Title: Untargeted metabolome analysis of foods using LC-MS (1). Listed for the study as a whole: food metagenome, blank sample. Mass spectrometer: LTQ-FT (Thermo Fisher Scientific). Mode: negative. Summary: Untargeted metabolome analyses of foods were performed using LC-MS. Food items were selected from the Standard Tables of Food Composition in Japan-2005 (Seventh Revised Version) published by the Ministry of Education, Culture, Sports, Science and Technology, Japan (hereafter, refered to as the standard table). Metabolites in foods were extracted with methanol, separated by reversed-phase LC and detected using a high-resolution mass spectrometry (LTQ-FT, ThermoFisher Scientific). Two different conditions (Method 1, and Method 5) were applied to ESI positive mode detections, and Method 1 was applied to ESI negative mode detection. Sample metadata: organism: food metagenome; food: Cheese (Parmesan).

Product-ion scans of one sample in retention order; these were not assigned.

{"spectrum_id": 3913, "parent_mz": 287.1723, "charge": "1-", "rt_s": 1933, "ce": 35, "peak_mz": [245.160, 227.250, 270.163, 201.170, 209.137, 257.222, 173.125, 243.301], "relInt": [100, 15, 12, 6, 5, 3, 2, 2]}

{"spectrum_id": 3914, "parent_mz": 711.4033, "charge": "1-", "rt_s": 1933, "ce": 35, "peak_mz": [582.490, 583.451, 340.301, 451.460, 469.485, 323.383], "relInt": [100, 31, 7, 5, 3, 3]}

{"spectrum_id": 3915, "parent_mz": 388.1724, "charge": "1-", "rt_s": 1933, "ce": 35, "peak_mz": [241.120, 370.142, 352.250, 127.939, 257.084, 238.929, 308.346, 259.145, 256.266], "relInt": [100, 37, 20, 14, 7, 5, 4, 2, 2]}

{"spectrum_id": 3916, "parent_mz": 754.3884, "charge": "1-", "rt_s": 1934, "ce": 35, "peak_mz": [719.428, 736.441, 639.483, 737.520], "relInt": [100, 75, 8, 5]}

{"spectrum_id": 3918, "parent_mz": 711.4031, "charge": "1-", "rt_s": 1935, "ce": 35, "peak_mz": [582.442, 340.319, 451.393, 469.406], "relInt": [100, 6, 5, 3]}

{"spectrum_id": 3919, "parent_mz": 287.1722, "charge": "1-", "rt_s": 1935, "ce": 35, "peak_mz": [245.135, 227.231, 270.199, 201.152, 209.184, 173.113, 243.284], "relInt": [100, 15, 11, 5, 4, 3, 2]}

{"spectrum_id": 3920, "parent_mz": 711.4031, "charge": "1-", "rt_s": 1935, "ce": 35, "peak_mz": [582.488, 583.431, 340.337, 451.391, 469.360, 323.303], "relInt": [100, 33, 8, 4, 3, 2]}

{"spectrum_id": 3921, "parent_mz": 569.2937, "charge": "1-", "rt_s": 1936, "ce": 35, "peak_mz": [454.399, 551.301, 436.433, 281.259, 552.389, 533.340, 525.460, 440.286, 227.985, 418.427, 340.255], "relInt": [100, 91, 36, 11, 6, 5, 4, 4, 3, 2, 2]}

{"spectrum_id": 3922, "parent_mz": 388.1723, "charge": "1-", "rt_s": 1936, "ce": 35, "peak_mz": [241.141, 370.195, 352.169, 128.003, 257.181, 369.377, 308.235, 239.104, 259.244], "relInt": [100, 27, 18, 12, 5, 4, 4, 4, 4]}

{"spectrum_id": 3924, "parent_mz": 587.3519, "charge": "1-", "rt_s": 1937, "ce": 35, "peak_mz": [543.413, 569.367, 557.443], "relInt": [100, 3, 2]}

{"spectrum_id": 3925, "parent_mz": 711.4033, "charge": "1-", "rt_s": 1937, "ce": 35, "peak_mz": [582.446, 583.454, 340.310, 451.438, 469.381, 484.431], "relInt": [100, 29, 6, 5, 3, 2]}

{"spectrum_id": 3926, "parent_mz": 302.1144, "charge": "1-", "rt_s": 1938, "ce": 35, "peak_mz": [284.091, 240.121, 222.108, 153.959, 241.123, 165.003, 213.130, 166.029, 258.250, 204.064, 147.053, 266.130], "relInt": [100, 69, 66, 30, 26, 16, 13, 9, 7, 5, 4, 3]}

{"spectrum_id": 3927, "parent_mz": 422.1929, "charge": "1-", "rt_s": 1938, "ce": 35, "peak_mz": [293.186, 223.134, 180.033, 128.013, 378.229, 403.280, 404.231], "relInt": [100, 12, 8, 8, 6, 3, 3]}

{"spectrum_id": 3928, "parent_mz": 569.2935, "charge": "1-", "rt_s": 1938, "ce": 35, "peak_mz": [551.341, 454.335, 436.334, 281.145, 533.361, 525.522, 552.345, 440.366, 340.271, 228.163, 263.145, 508.437], "relInt": [100, 93, 38, 16, 7, 6, 6, 5, 3, 3, 2, 2]}

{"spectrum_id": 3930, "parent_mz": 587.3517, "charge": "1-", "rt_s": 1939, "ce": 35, "peak_mz": [543.431, 569.402], "relInt": [100, 2]}

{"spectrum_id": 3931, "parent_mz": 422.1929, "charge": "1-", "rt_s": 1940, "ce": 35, "peak_mz": [293.225, 223.197, 127.935, 180.051, 378.180, 404.215], "relInt": [100, 14, 8, 7, 7, 2]}

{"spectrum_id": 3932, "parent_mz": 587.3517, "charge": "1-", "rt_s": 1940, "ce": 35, "peak_mz": [543.423, 544.439, 569.347], "relInt": [100, 29, 2]}

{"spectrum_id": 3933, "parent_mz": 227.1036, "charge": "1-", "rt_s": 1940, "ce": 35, "peak_mz": [183.066], "relInt": [100]}

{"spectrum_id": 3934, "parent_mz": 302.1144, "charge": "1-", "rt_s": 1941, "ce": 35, "peak_mz": [284.127, 240.138, 222.122, 241.105, 154.112, 165.001, 213.152, 166.017, 258.177, 266.112, 204.130, 109.873, 193.055], "relInt": [100, 67, 67, 30, 29, 15, 15, 11, 7, 5, 5, 3, 2]}

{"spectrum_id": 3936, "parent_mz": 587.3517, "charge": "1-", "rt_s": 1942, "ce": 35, "peak_mz": [543.449, 569.353], "relInt": [100, 3]}

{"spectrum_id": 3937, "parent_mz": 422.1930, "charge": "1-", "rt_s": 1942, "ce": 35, "peak_mz": [293.197, 223.151, 378.367, 127.982, 179.975], "relInt": [100, 11, 9, 8, 7]}

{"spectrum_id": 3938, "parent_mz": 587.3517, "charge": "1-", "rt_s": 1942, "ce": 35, "peak_mz": [543.418, 544.417, 569.464], "relInt": [100, 26, 3]}

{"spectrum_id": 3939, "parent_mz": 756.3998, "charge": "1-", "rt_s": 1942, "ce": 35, "peak_mz": [624.446, 738.462, 739.520, 714.390, 496.469, 600.393, 720.465, 582.402, 721.508, 737.432, 642.528, 696.451, 468.350, 722.426, 513.505, 479.350, 510.381], "relInt": [100, 34, 31, 18, 14, 10, 10, 9, 8, 8, 7, 5, 5, 4, 4, 4, 2]}

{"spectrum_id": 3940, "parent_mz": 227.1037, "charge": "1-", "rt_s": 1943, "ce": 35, "peak_mz": [183.085], "relInt": [100]}

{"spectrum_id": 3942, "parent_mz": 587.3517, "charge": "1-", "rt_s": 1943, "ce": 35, "peak_mz": [543.448, 544.461, 569.406], "relInt": [100, 33, 3]}

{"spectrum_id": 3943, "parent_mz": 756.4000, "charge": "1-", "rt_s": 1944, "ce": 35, "peak_mz": [624.455, 739.534, 738.437, 714.547, 496.440, 720.423, 600.464, 582.474, 721.468, 737.362, 642.525, 696.527, 722.525, 513.376, 468.362, 479.426, 697.506, 564.359], "relInt": [100, 28, 26, 19, 12, 11, 10, 8, 8, 7, 4, 4, 4, 4, 4, 3, 2, 2]}

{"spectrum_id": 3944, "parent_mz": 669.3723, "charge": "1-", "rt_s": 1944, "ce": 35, "peak_mz": [242.177, 298.267, 315.317, 353.281, 426.334, 370.232, 651.469, 652.435, 281.206, 452.392, 198.187, 254.122, 224.205, 598.438, 554.364, 483.420, 444.337, 443.261], "relInt": [100, 70, 30, 21, 16, 14, 12, 11, 9, 8, 7, 6, 6, 5, 5, 4, 3, 3]}

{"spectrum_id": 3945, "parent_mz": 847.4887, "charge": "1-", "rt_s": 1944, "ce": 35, "peak_mz": [587.486, 543.441], "relInt": [100, 8]}

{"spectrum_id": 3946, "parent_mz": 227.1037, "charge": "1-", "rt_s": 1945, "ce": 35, "peak_mz": [183.097], "relInt": [100]}

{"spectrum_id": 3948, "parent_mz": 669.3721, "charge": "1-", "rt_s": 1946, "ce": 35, "peak_mz": [242.132, 298.180, 315.242, 353.251, 370.282, 281.211, 426.356, 652.530, 651.468, 198.192, 452.347, 254.113, 598.553, 554.469, 540.515, 299.271, 483.505, 443.343], "relInt": [100, 86, 29, 22, 13, 13, 11, 9, 9, 8, 7, 4, 4, 4, 3, 3, 3, 3]}

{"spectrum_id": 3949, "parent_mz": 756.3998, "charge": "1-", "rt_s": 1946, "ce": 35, "peak_mz": [624.443, 739.453, 738.424, 714.552, 496.416, 582.394, 737.666, 600.419, 720.413, 642.562, 721.424, 468.385, 479.289, 513.450, 722.467, 607.478, 696.456, 704.514], "relInt": [100, 31, 25, 20, 14, 9, 9, 9, 8, 7, 7, 5, 4, 4, 3, 3, 3, 3]}

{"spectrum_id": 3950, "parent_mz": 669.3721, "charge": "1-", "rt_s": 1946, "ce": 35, "peak_mz": [242.140, 298.199, 315.186, 353.304, 426.302, 299.143, 652.399, 243.195, 281.220, 370.332, 651.485, 452.361, 198.210, 427.408, 483.405, 316.346, 254.183, 444.371], "relInt": [100, 79, 32, 22, 21, 14, 12, 12, 11, 10, 8, 6, 6, 6, 6, 5, 3, 3]}

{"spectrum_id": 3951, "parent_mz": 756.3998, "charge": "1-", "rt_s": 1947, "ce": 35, "peak_mz": [624.421, 625.462, 739.449, 738.413, 740.428, 714.482, 600.402, 496.421, 715.459, 583.493, 582.423, 642.399, 722.406, 721.466, 601.490, 468.330, 497.429, 479.387], "relInt": [100, 51, 43, 27, 19, 18, 12, 10, 9, 8, 8, 7, 6, 6, 6, 5, 5, 5]}

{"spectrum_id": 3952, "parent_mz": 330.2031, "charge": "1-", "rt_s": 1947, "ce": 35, "peak_mz": [145.068, 184.038, 286.301, 166.069, 258.181, 130.062, 214.189, 199.011, 312.230, 223.142], "relInt": [100, 29, 16, 10, 7, 6, 6, 6, 3, 2]}

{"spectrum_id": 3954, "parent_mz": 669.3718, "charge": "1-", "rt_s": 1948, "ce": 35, "peak_mz": [242.208, 298.250, 315.306, 353.322, 426.393, 370.312, 652.562, 281.175, 198.175, 651.700, 452.388, 254.321, 443.453, 444.428, 598.447, 483.354, 224.198, 554.469], "relInt": [100, 80, 34, 27, 18, 18, 10, 10, 10, 8, 8, 5, 5, 4, 4, 3, 3, 3]}

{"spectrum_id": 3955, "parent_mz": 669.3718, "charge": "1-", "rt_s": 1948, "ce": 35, "peak_mz": [242.153, 298.169, 315.243, 353.242, 426.268, 299.282, 652.424, 370.337, 243.165, 198.107, 651.474, 452.347, 316.299, 281.177, 653.507, 427.304, 254.222, 444.386], "relInt": [100, 78, 32, 21, 20, 17, 13, 12, 12, 9, 8, 7, 7, 7, 5, 5, 4, 4]}

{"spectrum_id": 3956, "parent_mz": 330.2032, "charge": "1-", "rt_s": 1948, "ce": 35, "peak_mz": [145.027, 184.059, 286.262, 166.107, 130.052, 258.280, 312.326, 214.273, 199.128], "relInt": [100, 29, 14, 12, 6, 5, 5, 4, 3]}

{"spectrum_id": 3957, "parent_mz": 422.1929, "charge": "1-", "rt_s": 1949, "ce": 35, "peak_mz": [293.205, 294.213, 223.189, 179.987, 128.021, 378.286, 379.315], "relInt": [100, 23, 14, 10, 9, 5, 3]}

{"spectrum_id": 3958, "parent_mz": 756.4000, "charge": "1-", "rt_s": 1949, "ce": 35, "peak_mz": [624.470, 625.485, 739.430, 738.397, 714.476, 740.516, 600.375, 496.343, 715.452, 582.443, 642.497, 583.505, 722.340, 497.445, 721.470, 601.530, 468.288, 513.427], "relInt": [100, 54, 50, 27, 20, 19, 14, 13, 12, 7, 7, 7, 6, 6, 6, 6, 4, 4]}

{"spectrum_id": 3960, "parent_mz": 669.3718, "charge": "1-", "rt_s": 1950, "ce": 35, "peak_mz": [242.164, 298.208, 315.219, 353.286, 299.174, 426.256, 652.378, 243.242, 370.367, 651.430, 198.174, 281.190, 452.358, 316.205, 427.398, 354.293, 483.475, 554.390], "relInt": [100, 80, 34, 21, 18, 18, 13, 13, 13, 9, 8, 8, 8, 8, 6, 5, 4, 4]}

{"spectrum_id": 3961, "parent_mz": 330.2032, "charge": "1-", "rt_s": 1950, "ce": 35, "peak_mz": [145.040, 184.015, 166.106, 286.259, 258.204, 214.238, 130.084, 199.045, 312.334], "relInt": [100, 29, 13, 11, 9, 6, 5, 4, 2]}

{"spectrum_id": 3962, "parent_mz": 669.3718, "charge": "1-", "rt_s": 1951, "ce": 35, "peak_mz": [242.170, 298.221, 299.230, 243.222, 316.304, 315.249, 427.341, 353.308, 652.616, 354.301, 653.487, 371.339, 426.312, 300.285, 370.364, 654.512, 282.203, 453.338], "relInt": [100, 69, 68, 51, 28, 27, 23, 21, 18, 18, 15, 14, 14, 14, 12, 12, 9, 8]}

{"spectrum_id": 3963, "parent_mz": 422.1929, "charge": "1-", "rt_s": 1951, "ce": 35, "peak_mz": [293.202, 294.280, 223.141, 127.949, 180.008, 378.200, 404.199], "relInt": [100, 18, 14, 9, 9, 5, 3]}

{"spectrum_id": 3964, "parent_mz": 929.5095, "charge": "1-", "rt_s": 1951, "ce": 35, "peak_mz": [769.034, 693.424, 725.054, 692.401, 466.410, 886.089, 597.558, 583.232, 663.335, 831.518, 773.420, 800.586, 537.443, 609.621, 911.523], "relInt": [100, 95, 76, 69, 49, 47, 32, 29, 27, 24, 23, 22, 19, 19, 17]}

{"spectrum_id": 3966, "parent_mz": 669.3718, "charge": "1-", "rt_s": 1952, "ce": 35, "peak_mz": [242.159, 299.221, 298.198, 243.180, 316.263, 315.207, 427.298, 653.438, 353.228, 354.326, 244.179, 652.578, 300.270, 426.170, 370.369, 371.372, 198.147, 282.116], "relInt": [100, 85, 72, 66, 31, 26, 24, 21, 20, 19, 15, 14, 13, 12, 12, 12, 11, 10]}

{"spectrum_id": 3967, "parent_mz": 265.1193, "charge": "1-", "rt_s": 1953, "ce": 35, "peak_mz": [221.033], "relInt": [100]}

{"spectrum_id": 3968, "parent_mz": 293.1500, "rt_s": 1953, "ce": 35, "peak_mz": [275.227, 231.158, 157.005, 145.048, 249.201, 180.113, 129.050, 187.197, 164.099, 146.948, 119.044, 163.002], "relInt": [100, 48, 23, 20, 12, 8, 6, 5, 5, 5, 2, 2]}

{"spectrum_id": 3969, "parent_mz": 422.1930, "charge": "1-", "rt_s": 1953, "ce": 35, "peak_mz": [293.206, 294.218, 223.134, 180.041, 128.053, 378.294, 404.295, 224.207], "relInt": [100, 18, 13, 9, 9, 5, 2, 2]}

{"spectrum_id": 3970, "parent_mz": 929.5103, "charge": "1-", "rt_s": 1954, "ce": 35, "peak_mz": [911.555, 912.424, 707.309, 887.085, 765.540, 908.100, 356.397, 725.460, 596.325, 527.672, 521.453, 726.552, 636.636, 670.557, 736.368, 456.109, 614.446, 693.589], "relInt": [100, 99, 74, 55, 42, 41, 36, 29, 23, 20, 19, 18, 14, 12, 10, 9, 8, 5]}

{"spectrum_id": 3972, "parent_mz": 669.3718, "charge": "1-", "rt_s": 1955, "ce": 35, "peak_mz": [242.163, 243.242, 299.149, 298.222, 316.292, 653.499, 315.165, 300.261, 354.327, 427.353, 353.142, 244.282, 654.492, 317.261, 426.700, 370.317, 428.300, 355.329], "relInt": [100, 62, 61, 53, 23, 22, 21, 18, 18, 16, 15, 13, 13, 11, 10, 9, 8, 8]}

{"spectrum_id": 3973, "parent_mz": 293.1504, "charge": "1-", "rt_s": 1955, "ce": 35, "peak_mz": [275.123, 231.121, 157.027, 145.020, 249.223, 179.992, 147.041, 129.099, 163.999, 187.187, 162.870, 184.101, 118.994, 127.890], "relInt": [100, 62, 30, 26, 11, 9, 7, 7, 6, 6, 3, 3, 2, 2]}

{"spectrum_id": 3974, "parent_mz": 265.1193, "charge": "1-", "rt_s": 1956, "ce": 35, "peak_mz": [221.056], "relInt": [100]}

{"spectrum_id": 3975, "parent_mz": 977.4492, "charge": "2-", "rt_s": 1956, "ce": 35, "peak_mz": [832.174, 955.716, 810.188, 947.175, 823.458, 1664.659, 946.420, 1665.705, 891.022, 890.365, 858.323, 1647.695, 845.458, 844.854, 1620.723, 959.993, 801.560, 1621.694], "relInt": [100, 87, 68, 53, 44, 37, 27, 27, 20, 20, 19, 16, 12, 12, 12, 12, 10, 10]}

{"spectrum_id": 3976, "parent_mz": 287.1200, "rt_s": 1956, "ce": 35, "peak_mz": [209.074, 245.168, 157.999, 128.032, 243.225, 227.216, 270.274, 269.158, 201.132, 214.248, 116.063, 146.029, 257.090], "relInt": [100, 77, 24, 16, 10, 10, 8, 7, 4, 3, 3, 3, 2]}

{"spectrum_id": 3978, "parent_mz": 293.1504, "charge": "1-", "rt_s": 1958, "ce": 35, "peak_mz": [275.143, 231.129, 157.023, 145.015, 249.163, 147.016, 180.106, 129.031, 164.129, 187.139, 163.035, 118.959], "relInt": [100, 74, 33, 32, 10, 9, 9, 7, 6, 4, 3, 2]}

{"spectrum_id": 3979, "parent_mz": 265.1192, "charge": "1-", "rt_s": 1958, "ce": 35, "peak_mz": [221.073], "relInt": [100]}

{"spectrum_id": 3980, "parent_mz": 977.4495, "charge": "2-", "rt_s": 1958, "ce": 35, "peak_mz": [832.017, 955.447, 810.089, 946.733, 1664.688, 890.437, 823.284, 844.973, 858.099, 960.115, 1647.809, 1923.999, 1620.764, 947.676, 1665.663, 956.151, 899.858, 848.435], "relInt": [100, 79, 76, 69, 61, 56, 51, 28, 26, 24, 24, 22, 20, 18, 17, 16, 12, 12]}

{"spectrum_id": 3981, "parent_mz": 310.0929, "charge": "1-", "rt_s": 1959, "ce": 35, "peak_mz": [163.070, 292.057, 181.082, 127.930, 119.026, 266.141, 279.171, 130.163], "relInt": [100, 54, 50, 30, 17, 9, 5, 2]}

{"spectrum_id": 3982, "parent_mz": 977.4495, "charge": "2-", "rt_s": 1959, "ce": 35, "peak_mz": [832.225, 955.700, 946.769, 1664.716, 823.317, 809.920, 810.546, 890.670, 1665.685, 845.150, 1647.773, 959.954, 824.023, 1620.759, 947.637, 858.159, 1621.762, 933.647], "relInt": [100, 84, 61, 57, 47, 38, 36, 35, 34, 23, 18, 18, 18, 12, 11, 11, 10, 9]}

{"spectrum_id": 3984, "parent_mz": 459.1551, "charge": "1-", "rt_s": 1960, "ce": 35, "peak_mz": [330.254, 415.302, 199.007, 259.177], "relInt": [100, 11, 5, 3]}
